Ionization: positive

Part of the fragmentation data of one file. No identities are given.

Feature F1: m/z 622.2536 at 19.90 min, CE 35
Dominant, >50%:
599.237
Major, 20-50%:
617.248
Minor, 5-20%:
581.227 600.240 622.253
Trace, <5%:
618.251

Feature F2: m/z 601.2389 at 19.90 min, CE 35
Dominant, >50%:
425.223
Minor, 5-20%:
425.251
Trace, <5%:
426.188

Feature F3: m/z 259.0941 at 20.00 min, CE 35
Dominant, >50%:
231.131 241.114 241.130
Major, 20-50%:
149.063 215.100 215.113 216.106 216.120 218.033 231.145 241.150 241.167 241.187 241.203

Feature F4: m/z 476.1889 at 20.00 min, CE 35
Dominant, >50%:
300.133
Minor, 5-20%:
301.073

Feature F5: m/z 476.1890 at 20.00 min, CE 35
Dominant, >50%:
300.120
Trace, <5%:
301.056 301.063

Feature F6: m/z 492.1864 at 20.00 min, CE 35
Dominant, >50%:
299.115
Minor, 5-20%:
475.135

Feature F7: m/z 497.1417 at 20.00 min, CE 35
Dominant, >50%:
321.033
Minor, 5-20%:
322.010

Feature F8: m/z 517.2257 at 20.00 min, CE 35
Dominant, >50%:
341.193
Minor, 5-20%:
342.196 497.175
Trace, <5%:
281.076 341.147 474.111 498.178

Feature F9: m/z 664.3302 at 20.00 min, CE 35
Dominant, >50%:
488.220
Minor, 5-20%:
489.173

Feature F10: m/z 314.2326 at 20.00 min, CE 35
Dominant, >50%:
255.112
Minor, 5-20%:
153.005

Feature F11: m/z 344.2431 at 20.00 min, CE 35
Dominant, >50%:
285.178 321.086 321.111 327.211
Major, 20-50%:
123.119 144.104 183.142 201.153 285.158 303.099 326.111 327.186
Minor, 5-20%:
201.141 339.122

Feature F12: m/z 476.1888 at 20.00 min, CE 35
Dominant, >50%:
300.129
Trace, <5%:
301.055 301.063

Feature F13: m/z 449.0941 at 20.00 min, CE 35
Dominant, >50%:
431.062
Minor, 5-20%:
261.087 274.151 279.098 341.048 359.059
Trace, <5%:
274.132 297.110 341.021 359.030

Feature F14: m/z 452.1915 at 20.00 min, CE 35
Dominant, >50%:
276.138
Minor, 5-20%:
277.095

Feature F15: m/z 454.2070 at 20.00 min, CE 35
Dominant, >50%:
278.180
Trace, <5%:
279.022 279.039

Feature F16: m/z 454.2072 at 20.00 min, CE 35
Dominant, >50%:
278.234
Trace, <5%:
279.013 279.072

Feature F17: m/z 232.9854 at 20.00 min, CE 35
Dominant, >50%:
153.029
Minor, 5-20%:
154.032 187.112 187.148 215.107 215.143
Trace, <5%:
173.096 173.132 205.122

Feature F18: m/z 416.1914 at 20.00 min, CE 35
Dominant, >50%:
205.127
Minor, 5-20%:
147.083 159.120 381.168
Trace, <5%:
240.165 345.145 363.127

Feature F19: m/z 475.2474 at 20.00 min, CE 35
Dominant, >50%:
253.143
Major, 20-50%:
298.201
Minor, 5-20%:
164.038 169.122 254.147 300.157 314.233 346.205
Trace, <5%:
151.112 293.070 299.204

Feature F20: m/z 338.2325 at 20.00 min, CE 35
Dominant, >50%:
279.147
Major, 20-50%:
149.135
Minor, 5-20%:
195.142
Trace, <5%:
150.138 159.120

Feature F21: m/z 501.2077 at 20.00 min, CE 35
Dominant, >50%:
265.132
Major, 20-50%:
151.078
Minor, 5-20%:
229.128 247.123 248.142 266.136 266.154 325.185 343.094
Trace, <5%:
175.079 248.126 289.151 325.208 405.169

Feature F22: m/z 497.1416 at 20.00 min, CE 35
Dominant, >50%:
321.066
Trace, <5%:
322.010

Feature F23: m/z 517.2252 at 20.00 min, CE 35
Dominant, >50%:
341.193
Minor, 5-20%:
342.196 497.175
Trace, <5%:
341.168

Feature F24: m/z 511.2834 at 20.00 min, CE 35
Dominant, >50%:
331.175 341.102 376.261 452.228
Major, 20-50%:
201.168 323.090 335.157 376.230 390.278 421.063 450.284 452.187 493.058 493.104

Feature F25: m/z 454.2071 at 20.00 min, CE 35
Dominant, >50%:
278.198
Trace, <5%:
279.012

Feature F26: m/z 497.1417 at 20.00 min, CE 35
Dominant, >50%:
321.043
Minor, 5-20%:
322.017

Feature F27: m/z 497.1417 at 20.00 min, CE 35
Dominant, >50%:
321.095

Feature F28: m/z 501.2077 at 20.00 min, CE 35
Dominant, >50%:
247.139
Major, 20-50%:
151.078 247.123 325.208
Minor, 5-20%:
248.143 266.136 266.154 289.151 314.116 325.167 325.185 332.102 332.127 343.094

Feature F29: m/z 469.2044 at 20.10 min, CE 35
Dominant, >50%:
293.129

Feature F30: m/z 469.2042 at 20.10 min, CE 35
Dominant, >50%:
293.099
Minor, 5-20%:
294.050

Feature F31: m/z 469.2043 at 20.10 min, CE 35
Dominant, >50%:
293.110

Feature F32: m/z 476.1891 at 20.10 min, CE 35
Dominant, >50%:
300.144
Minor, 5-20%:
255.166 459.298
Trace, <5%:
255.149 459.257

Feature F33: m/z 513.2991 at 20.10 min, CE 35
Dominant, >50%:
333.191 333.216
Major, 20-50%:
203.184 244.085 337.132 337.148 337.172 337.185 337.209
Minor, 5-20%:
231.180 244.069 337.246 452.301 495.240

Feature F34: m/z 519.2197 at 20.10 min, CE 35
Dominant, >50%:
343.138
Minor, 5-20%:
344.057

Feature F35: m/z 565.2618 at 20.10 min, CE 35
Dominant, >50%:
388.319 389.105
Major, 20-50%:
371.232 388.286 430.272 431.219 431.256
Minor, 5-20%:
199.025 371.202 390.108 390.140 430.234 432.259 547.273

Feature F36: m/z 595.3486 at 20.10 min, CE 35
Dominant, >50%:
470.190
Minor, 5-20%:
471.157

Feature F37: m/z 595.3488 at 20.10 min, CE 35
Dominant, >50%:
470.235
Minor, 5-20%:
471.189

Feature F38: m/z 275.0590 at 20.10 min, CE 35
Dominant, >50%:
175.048
Major, 20-50%:
231.077
Minor, 5-20%:
176.051 189.049 189.060 193.048 229.046 229.061 247.056 247.072 249.072 256.219 256.236 257.181

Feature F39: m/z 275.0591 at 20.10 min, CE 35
Dominant, >50%:
175.038
Minor, 5-20%:
176.051 229.046 229.061 231.077 247.056 247.072 257.181 257.199 267.081 267.100
Trace, <5%:
196.118 250.075 250.092

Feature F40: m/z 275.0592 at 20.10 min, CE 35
Dominant, >50%:
193.059
Major, 20-50%:
211.058 249.072 249.088 267.081 267.100
Minor, 5-20%:
216.063 216.076 256.219 256.236 265.066 265.084 272.087 272.105

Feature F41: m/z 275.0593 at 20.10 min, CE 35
Dominant, >50%:
193.059 231.077 249.072
Major, 20-50%:
189.049 189.060 231.062 247.056 247.072 256.219 256.236
Minor, 5-20%:
229.046 229.061 257.182 257.199

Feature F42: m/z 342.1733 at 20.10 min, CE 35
Dominant, >50%:
199.083
Major, 20-50%:
181.072 284.091 284.111
Minor, 5-20%:
200.087 325.189
Trace, <5%:
182.075 279.164 325.167 325.208

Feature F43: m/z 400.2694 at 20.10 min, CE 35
Dominant, >50%:
221.159
Major, 20-50%:
203.147 323.195
Minor, 5-20%:
175.152 185.136 203.135 222.162 225.152 239.170 305.184
Trace, <5%:
176.085 185.126 305.161 341.207

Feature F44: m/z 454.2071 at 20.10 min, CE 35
Dominant, >50%:
278.170 279.102
Minor, 5-20%:
280.095

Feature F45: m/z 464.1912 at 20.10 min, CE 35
Dominant, >50%:
288.122
Minor, 5-20%:
203.150
Trace, <5%:
289.024 289.051

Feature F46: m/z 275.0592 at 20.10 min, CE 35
Dominant, >50%:
175.038 249.072
Major, 20-50%:
231.062 231.077
Minor, 5-20%:
189.049 189.060 229.046 229.061 247.056 247.072 256.220 256.236 257.181 257.199

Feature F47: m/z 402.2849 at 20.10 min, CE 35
Dominant, >50%:
163.151 343.222
Major, 20-50%:
121.103 177.167 205.163 223.160 223.174 242.189 326.190 326.214 343.196
Minor, 5-20%:
155.146 199.173 307.199

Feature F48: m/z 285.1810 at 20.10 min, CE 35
Dominant, >50%:
240.167 263.028 263.046
Major, 20-50%:
129.069 139.115 147.080 156.142 240.152 267.162 267.181 269.148 269.167 270.127 270.146

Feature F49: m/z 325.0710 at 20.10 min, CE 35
Dominant, >50%:
164.038 196.028
Major, 20-50%:
122.027 265.107
Minor, 5-20%:
103.058 146.027 148.025 181.086 307.008 307.190
Trace, <5%:
266.110 279.013 283.008 289.180

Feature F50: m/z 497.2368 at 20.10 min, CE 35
Dominant, >50%:
303.182 303.204 309.147 321.120 321.177 321.215 327.133 479.203
Major, 20-50%:
321.095 321.192 327.158 407.119 454.993 479.246

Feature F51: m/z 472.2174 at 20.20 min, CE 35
Dominant, >50%:
279.147 279.167
Minor, 5-20%:
261.138 261.156

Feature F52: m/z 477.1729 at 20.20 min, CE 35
Dominant, >50%:
301.075
Minor, 5-20%:
302.046
Trace, <5%:
300.156

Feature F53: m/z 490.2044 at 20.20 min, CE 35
Dominant, >50%:
314.138
Minor, 5-20%:
315.087

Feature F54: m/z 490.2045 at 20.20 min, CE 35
Dominant, >50%:
314.146
Minor, 5-20%:
315.095

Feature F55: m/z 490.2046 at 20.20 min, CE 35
Dominant, >50%:
314.085
Minor, 5-20%:
315.060

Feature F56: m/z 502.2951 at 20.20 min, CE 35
Dominant, >50%:
467.253 467.296

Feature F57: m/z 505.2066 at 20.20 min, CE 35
Dominant, >50%:
486.311
Major, 20-50%:
468.299
Minor, 5-20%:
486.346

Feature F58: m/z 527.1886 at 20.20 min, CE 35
Dominant, >50%:
351.133
Minor, 5-20%:
352.074

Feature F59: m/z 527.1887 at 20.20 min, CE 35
Dominant, >50%:
351.104
Minor, 5-20%:
352.063

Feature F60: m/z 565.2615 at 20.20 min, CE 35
Dominant, >50%:
389.211
Minor, 5-20%:
390.140
